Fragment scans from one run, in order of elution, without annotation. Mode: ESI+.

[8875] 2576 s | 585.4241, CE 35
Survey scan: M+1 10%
strong (>30%): 492.3893 493.3808 566.4072
medium (5-30%): 491.3054 222.1448 221.1389 567.3575 426.2905 427.2288 376.3587 478.3187 400.2457 378.3281 387.2728 377.2693 210.0036 223.2116 386.3558 510.3605 236.1826 262.2051 425.3515 208.1942 548.4142 549.3443 285.2375
weak (<5%): 358.1393 365.3171

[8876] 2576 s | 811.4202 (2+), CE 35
strong (>30%): 736.5709 680.0851
medium (5-30%): 737.4770 1164.4856 680.9866 788.5322 787.8008 723.0702 1165.5667 1065.4723 666.5083 793.2119 722.3762 801.7236 665.8044 1221.5088 727.7687
weak (<5%): 794.0054 1066.4696 1222.5383 1166.5797 994.3384 308.2372 1223.6400 995.4069 728.7603 538.4120 626.3964

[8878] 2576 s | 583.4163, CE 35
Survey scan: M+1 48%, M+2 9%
strong (>30%): 491.3309
medium (5-30%): 565.3620 425.3662 221.1664
weak (<5%): 399.3359 385.3719 477.3560 364.3933 377.2806 235.2235 247.0536 357.2236 261.2574 291.1555 203.0779 207.2564 263.1751 285.3113 311.3015 375.3258 509.4635 287.2813 315.3129 373.2969 430.3277 187.2144 391.2973 275.1540

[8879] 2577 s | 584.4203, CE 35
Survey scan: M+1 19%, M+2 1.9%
strong (>30%): 491.3584 492.3580
medium (5-30%): 565.3646 221.1932 425.2717 377.3809 566.4421 426.2750
weak (<5%): 247.1643 364.2188 385.3190 527.3505 209.1621 477.3735 399.3268 547.4081 203.1443 249.2808 261.2687 275.2888 357.3521 365.3660 235.2602 183.1425 403.4139 175.1270 222.2543 287.2707

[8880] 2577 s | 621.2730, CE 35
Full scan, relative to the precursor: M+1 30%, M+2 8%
strong (>30%): 561.2719
medium (5-30%): 593.3248 562.2806 589.2220 594.3723
weak (<5%): 533.3072 529.1924 487.2366 590.3615 534.2589

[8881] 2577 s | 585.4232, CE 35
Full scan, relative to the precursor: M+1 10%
strong (>30%): 492.3265 493.3183 566.3299
medium (5-30%): 491.2857 221.1165 426.3640 567.3507 222.1898 378.3579 510.4020 478.3463 400.3635 427.2791 479.4826 431.2009
weak (<5%): 386.4080 391.3298 209.1697 425.4760 548.3575 377.2744 207.2177 236.1683 365.3342 175.2197 210.1532 208.1132 399.4755

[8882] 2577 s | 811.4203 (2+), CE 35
strong (>30%): 736.5975 679.8977
medium (5-30%): 680.5549 788.1196 737.4247 1164.5620 722.5853 666.0580 1165.5306 1065.5076 793.2454 1221.5422 727.7996
weak (<5%): 723.5687 1066.5107 794.1072 789.0744 1166.5461 802.0782 1222.5950 994.4548 308.1188 738.0294 671.5801 666.9927 439.1348 801.2991 995.5113

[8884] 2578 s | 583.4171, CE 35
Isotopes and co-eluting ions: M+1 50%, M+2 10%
strong (>30%): 491.3337
medium (5-30%): 221.2224 565.4371 425.3852 399.2271
weak (<5%): 477.3213 209.1527 385.3619 377.3765 364.3094 206.9836 509.2874 235.2567 247.1978 357.3377 430.3663 359.3173 203.2334 331.3391 261.2301 183.1517 223.2224 195.1984 375.3821 285.3158 193.0577 287.2216 289.2902

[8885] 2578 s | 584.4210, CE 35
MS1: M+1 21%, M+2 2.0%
strong (>30%): 491.3035 492.4070
medium (5-30%): 565.3490 221.0796 425.3521 377.0798 477.3929 566.5594 209.1048 426.2830 247.2336 261.1469
weak (<5%): 359.3054 385.4189 399.2384 235.2415 275.1158 390.2111 364.2501 222.2588 183.2210 265.1997 285.0421 175.1938 547.3045 430.3113 431.3382 223.2705

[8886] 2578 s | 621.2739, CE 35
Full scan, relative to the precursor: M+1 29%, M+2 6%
strong (>30%): 561.2989
medium (5-30%): 593.3069 562.3406 589.1854 594.3030
weak (<5%): 533.3203 529.1970 487.3312 590.2103 534.2923

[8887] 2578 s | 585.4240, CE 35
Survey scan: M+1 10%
strong (>30%): 492.3740 566.3376
medium (5-30%): 491.5400 493.4297 221.1140 426.3309 222.2000 567.3615 378.3569 478.3730 548.5648 386.3388 376.3889
weak (<5%): 377.3786 425.3998 365.3783 207.1331 400.3563 247.1210 431.2934 510.3824 391.3127 390.3366 430.3660 360.3246 404.4327 261.2337 477.4766

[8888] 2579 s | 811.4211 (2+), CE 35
strong (>30%): 737.0116 736.3030 680.6014 679.8206
medium (5-30%): 1164.5344 788.6644 722.6209 666.0641 787.8806 1165.5074 793.6142 1065.4592 1221.5281 801.6921 723.4995 728.4680 1222.6328 308.2426 1066.6123 737.9118 995.4573 727.6090
weak (<5%): 666.9426 792.7768 1166.4983 671.5496 794.5954 456.3158

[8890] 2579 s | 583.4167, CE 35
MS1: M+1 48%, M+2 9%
strong (>30%): 491.3382
medium (5-30%): 221.2258 565.4319 425.4202 477.3995
weak (<5%): 399.3546 385.3196 364.2710 209.2360 207.2231 375.3377 261.2405 247.2107 377.2945 509.3780 235.0739 357.2899 547.4882 299.3479 265.1883 203.2127 183.2055 275.2264 285.3398 359.2252 187.1819 287.2130 365.3466

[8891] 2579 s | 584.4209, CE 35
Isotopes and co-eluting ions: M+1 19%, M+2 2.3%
strong (>30%): 491.3132 492.3751
medium (5-30%): 565.4064 221.2498 425.3408 566.4055 385.3210 377.2183 477.4247 399.2942 426.3056
weak (<5%): 235.2755 209.2508 375.3066 247.3012 222.1625 207.2535 386.2523 275.1068 223.1484 364.2812 509.4111 289.2615 390.3184 430.2649 527.4416 400.3408 237.2699

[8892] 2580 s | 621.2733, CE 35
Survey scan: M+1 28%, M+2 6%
strong (>30%): 561.2735
medium (5-30%): 593.2773 562.3192 589.2610 594.2555
weak (<5%): 533.3076 529.2294 590.3614 487.2980 534.2734

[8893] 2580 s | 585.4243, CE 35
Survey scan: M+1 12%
strong (>30%): 492.3411 493.3404 566.4174
medium (5-30%): 221.1964 491.3851 426.3754 222.1910 567.4261 478.3280 528.3391 378.2724 427.4073 400.2895 209.1053 401.4460 376.3176 207.1741 386.3378 510.4482
weak (<5%): 425.2553 549.3444 360.2986 375.2718 511.3865 548.4283 391.2571 358.2542 235.2932

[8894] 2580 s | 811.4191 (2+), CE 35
strong (>30%): 736.5917 680.1024
medium (5-30%): 737.5231 1164.4890 788.5516 681.0864 787.8747 1165.5081 1065.4481 666.4855 793.2809 723.0344 801.7314 722.4269 665.7850 1222.6815 1221.6731
weak (<5%): 794.0397 727.6857 994.5427 1166.5342 308.1368 1066.5189 538.3484 456.2150 1223.6814 780.4205 1358.6471

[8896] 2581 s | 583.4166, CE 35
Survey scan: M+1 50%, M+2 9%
strong (>30%): 491.3340
medium (5-30%): 565.3778 221.1283 425.3347 399.3844
weak (<5%): 385.3820 477.3693 209.1469 377.4250 207.1864 547.4520 203.0420 299.1798 364.3481 261.1949 247.2245 183.1257 285.3074 195.2149 373.2094 233.0689 438.2738 357.2835 331.3365 390.3781 341.2773 249.1193 275.2900

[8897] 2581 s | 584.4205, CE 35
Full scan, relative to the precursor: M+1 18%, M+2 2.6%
strong (>30%): 491.3024 492.3220
medium (5-30%): 565.3956 221.1186 425.2896 377.2328 566.4384 399.1858 477.3055 209.2261
weak (<5%): 385.3248 375.2897 509.3079 426.3795 547.4379 247.2742 235.2870 364.1786 203.1931 197.2001 357.3525 207.2308 219.2224 478.3653 287.2665 175.2142 275.1476 400.3362

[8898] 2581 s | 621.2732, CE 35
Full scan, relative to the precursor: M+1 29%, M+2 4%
strong (>30%): 561.3246
medium (5-30%): 593.3024 562.2524 589.2388 594.3495
weak (<5%): 533.2460 529.2188 590.3483 487.2438 534.3414

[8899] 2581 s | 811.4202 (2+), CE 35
strong (>30%): 736.6152 680.0645
medium (5-30%): 737.5314 788.0941 1164.5518 722.6483 666.1207 1165.5679 680.9929 1065.5254 793.6185 801.7411 1221.5392 727.5732
weak (<5%): 789.0566 1222.5524 994.4341 792.8037 1066.5520 308.2307 1166.5190 667.0958 728.5177 995.4140 794.6225 538.1774 439.3097 456.2140

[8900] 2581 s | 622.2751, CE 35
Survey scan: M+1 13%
strong (>30%): 561.3068 562.2669
medium (5-30%): 593.3054 594.2877 589.2324 563.3481 590.2823
weak (<5%): 533.3047 534.3461 529.1978 487.1742 595.2530 530.2478 488.3302

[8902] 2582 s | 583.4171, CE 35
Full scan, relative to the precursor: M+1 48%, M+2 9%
strong (>30%): 491.3442
medium (5-30%): 221.1314 425.3575 565.4236 399.2870 477.4633
weak (<5%): 385.3602 261.2169 377.2110 247.2438 207.0984 364.2188 438.5106 375.4566 359.2712 201.2096 203.1515 285.1515 390.3035 331.3251 265.2530 195.2086 323.2737 181.2294 504.4861 249.2670 275.2318 287.2577

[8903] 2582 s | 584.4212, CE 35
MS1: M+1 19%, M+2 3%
strong (>30%): 491.3304 492.3196
medium (5-30%): 565.3596 221.2378 425.3177 566.4959 377.2839 399.3790 477.4349 385.4208
weak (<5%): 207.1245 235.2207 509.3665 547.3889 364.3687 375.3016 261.2597 357.1649 195.2003 249.2234 378.3159 275.2223 237.1434 247.2437 223.2820 438.3690 287.2406 359.3422

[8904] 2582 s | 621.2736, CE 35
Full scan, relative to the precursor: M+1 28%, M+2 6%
strong (>30%): 561.2695
medium (5-30%): 593.2546 562.2861 589.2615 594.2666
weak (<5%): 533.2885 529.2138 590.4473 487.2368 534.2899

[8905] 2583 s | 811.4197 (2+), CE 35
strong (>30%): 737.0329 736.3017 680.0865 788.1392
medium (5-30%): 1164.5322 666.0707 722.6229 681.0163 1165.5446 793.6234 801.7313 1065.4478 789.0156 1221.5847 727.9200 1222.5728 1166.5435 1066.5579 792.8006 723.5036
weak (<5%): 994.4752 308.1989 794.6540 737.9171 456.2274 666.9318 995.5674 439.2054

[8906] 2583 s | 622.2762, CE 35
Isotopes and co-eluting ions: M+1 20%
strong (>30%): 561.2844 562.2582
medium (5-30%): 593.2894 594.2872 589.2654 590.2935 563.2823
weak (<5%): 533.3046 534.3533 595.3999 487.3050 488.2756 530.1908 529.2044

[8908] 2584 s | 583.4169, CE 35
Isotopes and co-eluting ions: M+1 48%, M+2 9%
strong (>30%): 491.3405
medium (5-30%): 221.1996 565.3268 425.3841 399.3667
weak (<5%): 477.3942 385.3163 247.1589 377.3757 209.1513 203.2368 364.3015 207.1599 235.2142 261.3218 547.3907 183.2256 375.3934 291.2618 285.2452 357.2086 359.3448 430.2596 265.2594 195.0383 233.1909 509.4459 223.2492

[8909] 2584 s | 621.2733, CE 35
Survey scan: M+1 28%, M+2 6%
strong (>30%): 561.2878
medium (5-30%): 593.2977 562.3058 589.2652 594.3602
weak (<5%): 533.2540 529.2023 590.3604 534.2632 487.3408

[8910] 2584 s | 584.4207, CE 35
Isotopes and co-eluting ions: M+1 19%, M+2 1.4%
strong (>30%): 491.3347 492.3956
medium (5-30%): 565.4259 221.1682 425.3116 566.4388 477.3638 399.2856 377.4300 385.2502
weak (<5%): 375.3227 207.2513 364.2507 426.3431 209.1658 235.2803 203.2455 223.2121 261.2838 222.2232 390.2797 249.1628 438.3541 547.4027 478.3799 430.2722 359.2983 331.1156

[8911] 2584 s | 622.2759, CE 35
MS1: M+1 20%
strong (>30%): 561.2888 562.2455
medium (5-30%): 593.3035 594.3080 589.2292 590.3121
weak (<5%): 533.3289 563.2961 529.1793 534.3312 487.2607 595.4034 530.1900

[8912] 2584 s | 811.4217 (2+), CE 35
strong (>30%): 737.0479 680.1026 736.3190 788.1500
medium (5-30%): 1164.5308 722.6265 666.0696 1165.5610 680.8934 793.6236 1221.6118 1065.4761 801.7295 728.0696 1222.5625 789.1504 1066.5044 1166.5011 737.9512
weak (<5%): 994.3655 667.0013 308.1716 723.5860 792.8747 995.5446 780.2589 681.5417 456.2586

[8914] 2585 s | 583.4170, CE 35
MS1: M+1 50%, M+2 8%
strong (>30%): 491.3227
medium (5-30%): 221.1931 425.4432 565.3493 399.2977
weak (<5%): 385.2849 477.3311 377.2949 203.0848 438.4278 371.2080 263.2659 207.2089 181.1265 364.3224 547.3788 235.2035 183.1714 275.1928 430.2441 285.1498 359.2285 375.3688 265.1523 509.4348 343.2829 237.2155 261.2323

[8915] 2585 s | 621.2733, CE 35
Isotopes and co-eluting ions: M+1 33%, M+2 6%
strong (>30%): 561.2745
medium (5-30%): 593.2910 562.3300 589.2293 594.3170
weak (<5%): 533.3101 529.2000 487.3168 590.3013 534.4132

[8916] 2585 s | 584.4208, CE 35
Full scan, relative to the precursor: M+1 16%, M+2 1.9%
strong (>30%): 491.3505 492.3198
medium (5-30%): 565.3981 221.2020 425.3830 377.2377 477.4260 566.4347
weak (<5%): 399.4314 209.0453 385.3596 364.3722 247.2518 235.1802 287.3127 547.3431 426.3616 207.1168 261.3240 249.1984 289.2004 438.3885 203.1674 375.3652 365.3629 390.2737 210.2115 285.1111

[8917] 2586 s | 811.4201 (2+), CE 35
strong (>30%): 736.5883 680.1058
medium (5-30%): 1164.5504 737.4727 788.1191 665.9135 1165.5710 681.0576 1221.5510 1065.5457 793.5626 722.4056 666.6508 801.6620 723.1931
weak (<5%): 1222.5859 727.7437 994.4998 788.9451 1066.5381 1166.5880 995.5452 308.2297 792.7689 728.4647 794.4843 626.3818 456.2587

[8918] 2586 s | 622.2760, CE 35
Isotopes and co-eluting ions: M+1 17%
strong (>30%): 561.2894 562.2672
medium (5-30%): 593.3032 594.3093 589.2664 563.2741 590.3568
weak (<5%): 533.3146 595.3208 534.3486 487.2914 529.2408 530.2651 488.3139

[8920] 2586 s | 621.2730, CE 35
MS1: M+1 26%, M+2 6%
strong (>30%): 561.3027
medium (5-30%): 593.2818 562.2314 589.2292 594.3552
weak (<5%): 533.2962 590.3400 529.2827 487.3283 534.2641

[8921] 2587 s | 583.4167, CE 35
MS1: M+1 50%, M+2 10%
strong (>30%): 491.3277
medium (5-30%): 565.4058 221.1696 425.3843 399.3835
weak (<5%): 385.3990 477.3701 364.1394 209.2375 377.3293 547.4643 247.2137 375.2645 261.1836 203.2046 235.0999 207.2448 223.2831 430.1880 287.2058 291.1523 509.2775 285.3428 331.1485 349.3247 211.1733 438.3955 299.1752

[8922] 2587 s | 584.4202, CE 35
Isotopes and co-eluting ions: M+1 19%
strong (>30%): 491.3069 492.3982
medium (5-30%): 565.3876 221.1451 425.3037 377.0603 566.4637 209.0960 385.3579 477.4188
weak (<5%): 399.4555 426.3344 364.2378 247.2749 235.2357 375.3060 547.3962 275.1838 430.2894 359.3685 211.1880 289.2062 331.3644 222.1828 287.1845 443.4086 390.2183 509.4937

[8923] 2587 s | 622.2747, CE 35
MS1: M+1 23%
strong (>30%): 561.3027 562.2618
medium (5-30%): 593.2853 594.2901 589.2847 590.2982 563.3339
weak (<5%): 534.2748 533.2309 595.3739 529.2193 487.2409 530.1172

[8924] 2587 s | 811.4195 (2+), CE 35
strong (>30%): 736.5916 680.0766
medium (5-30%): 737.5190 1164.5012 1165.5045 788.5104 787.8851 681.0494 793.1972 723.0495 801.6447 1065.5159 666.5901 1221.5863 722.4080 665.8606 1066.5107
weak (<5%): 994.4713 1222.6091 794.1494 308.1664 727.6190 671.2689 728.4132 439.3489 1166.5048 538.3845 995.4528

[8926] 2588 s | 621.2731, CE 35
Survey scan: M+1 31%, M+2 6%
strong (>30%): 561.2291
medium (5-30%): 593.2726 562.2629 589.2366 594.3214
weak (<5%): 533.2887 529.1853 590.3372 487.2919 534.3070

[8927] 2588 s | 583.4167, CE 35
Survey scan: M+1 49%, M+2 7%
strong (>30%): 491.4068
medium (5-30%): 221.1415 565.3691 425.3536 477.4228
weak (<5%): 385.4025 377.1428 399.3408 209.1533 331.3330 364.2958 197.1719 375.2867 247.2382 357.2607 207.2052 249.2754 438.1654 390.3039 547.3373 265.3132 261.3133 235.1307 183.1748 211.0739 287.2507 430.4248 203.2330

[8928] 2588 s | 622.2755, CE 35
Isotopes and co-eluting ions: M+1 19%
strong (>30%): 561.2971 562.2509
medium (5-30%): 593.2809 594.2563 589.2616 590.3084 563.2601
weak (<5%): 533.2748 534.3883 529.1592 487.2864 595.2753

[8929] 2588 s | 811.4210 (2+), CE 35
strong (>30%): 736.5931 680.0828
medium (5-30%): 737.4742 788.1618 1164.5095 722.6367 681.0075 1165.5417 793.5648 1065.4905 666.5477 1221.5778 665.7798
weak (<5%): 994.4736 1066.5386 727.7064 788.9478 723.5748 802.0834 1222.6467 794.4958 308.2399 1166.6152 538.2505 801.3704 728.3489 792.8312 995.4749

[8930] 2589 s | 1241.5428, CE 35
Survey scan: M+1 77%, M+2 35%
strong (>30%): 1092.9124 834.2092 473.0791 1001.6371 809.9121 1218.8145 950.8107 690.3904
medium (5-30%): 1208.6158 575.5054 1205.9750 1182.3372 1223.3605 1126.8176 1181.4319

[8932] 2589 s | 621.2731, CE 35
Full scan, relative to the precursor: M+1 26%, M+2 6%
strong (>30%): 561.3124
medium (5-30%): 593.3088 562.3593 589.2266 594.3830
weak (<5%): 533.2797 529.3201 590.3798 487.2479 534.3871

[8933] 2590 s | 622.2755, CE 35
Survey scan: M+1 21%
strong (>30%): 561.3080 562.2776
medium (5-30%): 593.3208 594.3388 589.2454
weak (<5%): 590.2715 563.3875 533.2984 534.3168 529.2576 487.2276 595.4092 488.3052

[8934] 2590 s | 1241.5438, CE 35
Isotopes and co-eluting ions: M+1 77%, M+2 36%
strong (>30%): 1171.7461 1198.2385 1187.4641 1218.2932 1220.2887 969.6382 965.2523 1055.4578
medium (5-30%): 1195.5759 919.2546 1149.8840 680.3916 1204.3405 1210.7008 1001.9510 862.8184 1154.7751 983.2542 608.3676

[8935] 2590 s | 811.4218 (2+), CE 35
strong (>30%): 736.5801 680.0910
medium (5-30%): 737.4974 788.0992 1164.4957 666.0469 722.6811 1165.5466 793.0873 681.0386 1221.5919 1065.4602 723.4553 788.9656
weak (<5%): 794.0867 802.0852 1222.5153 727.7171 1066.5197 994.4772 308.1591 801.3571 667.0147 538.3685 1166.6685 995.3622 671.1674 728.6346

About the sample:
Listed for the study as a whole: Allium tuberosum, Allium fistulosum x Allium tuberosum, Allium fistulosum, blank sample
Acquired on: LTQ-FT (Thermo Fisher Scientific)
This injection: organism: Allium fistulosum x Allium tuberosum; tissue: leaf; cultivar: Nakamidori
Title: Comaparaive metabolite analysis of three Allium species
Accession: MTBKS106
